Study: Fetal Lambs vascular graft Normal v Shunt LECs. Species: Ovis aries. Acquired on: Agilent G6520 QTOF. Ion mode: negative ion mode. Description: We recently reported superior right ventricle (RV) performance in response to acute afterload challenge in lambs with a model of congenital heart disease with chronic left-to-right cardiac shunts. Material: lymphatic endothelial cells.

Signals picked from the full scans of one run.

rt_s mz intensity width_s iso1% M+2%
8 442.932 1.0e3 11 - -
9 203.019 1.5e3 13 - -
9 319.232 1.4e3 6 - -
10 247.057 1.1e3 7 - -
10 386.821 8.8e2 23 - -
10 160.915 8.4e2 14 - -
11 969.009 1.4e3 5 - -
11 412.841 9.9e2 6 - -
11 249.152 8.3e2 8 - -
12 342.961 9.8e2 14 - -
12 448.889 9.1e2 28 - -
13 323.009 1.0e3 10 - -
13 352.851 9.1e2 11 - -
13 420.876 9.0e2 31 - -
13 269.249 8.2e2 9 - -
14 969.001 1.5e3 97 - -
14 220.927 1.2e3 10 - -
16 278.944 1.5e3 30 - -
16 434.881 9.8e2 8 - -
18 278.947 1.7e3 10 - -
18 336.896 8.7e2 33 - -
19 432.900 1.0e3 11 - -
19 498.882 9.2e2 41 - -
20 436.861 1.4e3 74 - -
20 181.004 1.0e3 15 - -
20 222.025 9.1e2 33 - -
20 172.832 8.5e2 11 - -
21 416.808 8.2e2 11 - -
22 213.184 8.2e2 14 - -
23 402.975 1.1e3 20 - -
23 258.917 9.2e2 18 - -
23 184.962 8.9e2 6 - -
23 446.899 8.8e2 11 - -
23 468.893 8.8e2 7 - -
24 230.985 9.2e2 29 - -
25 445.186 1.2e3 15 - -
26 218.929 1.2e3 7 - -
26 1040.042 9.6e2 14 - -
26 269.245 9.4e2 15 - -
27 177.041 1.2e3 45 - -
27 277.199 1.1e3 11 - -
29 342.958 1.1e3 29 - -
29 172.830 8.4e2 20 - -
30 247.055 1.4e3 24 - -
30 293.193 1.1e3 10 - -
30 365.016 1.1e3 38 - -
30 352.851 1.0e3 19 - -
30 470.898 9.0e2 8 - -
31 203.019 1.5e3 7 - -
31 189.005 9.2e2 12 - -
31 292.891 8.4e2 23 - -
32 196.880 1.1e3 15 - -
32 446.891 8.5e2 12 - -
33 201.114 1.5e3 10 - -
33 484.944 9.7e2 14 - -
33 402.970 8.6e2 9 - -
34 460.907 8.1e2 8 - -
35 202.028 1.3e3 8 - -
35 253.026 1.2e3 43 - -
35 220.922 9.4e2 24 - -
35 396.850 8.5e2 17 - -
38 1008.025 1.4e3 86 - -
38 412.852 1.2e3 8 - -
38 402.978 9.4e2 22 - -
38 184.962 9.0e2 11 - -
38 165.005 9.0e2 7 - -
39 297.242 1.0e3 40 - -
39 317.081 8.4e2 18 - -
40 323.008 1.2e3 41 - -
40 249.974 9.3e2 9 - -
40 351.231 9.0e2 8 - -
40 321.213 8.4e2 32 - -
41 181.002 8.4e2 9 - -
42 174.955 1.1e3 23 - -
42 470.891 9.8e2 37 - -
42 440.932 8.4e2 15 - -
43 218.925 1.4e3 29 - -
43 249.149 1.2e3 27 - -
43 241.971 1.1e3 29 - -
43 173.957 9.5e2 23 - -
43 424.842 9.0e2 12 - -
43 188.009 8.1e2 15 - -
44 187.008 1.6e3 41 - -
44 194.934 1.3e3 21 - -
44 303.989 1.0e3 38 - -
44 189.004 8.3e2 17 - -
45 284.270 1.3e3 7 - -
45 295.228 1.1e3 20 - -
45 482.937 9.4e2 49 - -
45 727.992 8.5e2 19 - -
46 286.974 9.9e2 13 - -
46 444.936 9.1e2 23 - -
47 406.867 1.1e3 28 - -
47 339.196 1.0e3 7 - -
48 280.941 1.0e3 6 - -
48 185.150 9.1e2 12 - -
48 188.935 8.3e2 8 - -
49 412.853 1.1e3 6 - -
49 297.152 1.0e3 64 - -
49 336.977 8.5e2 6 - -
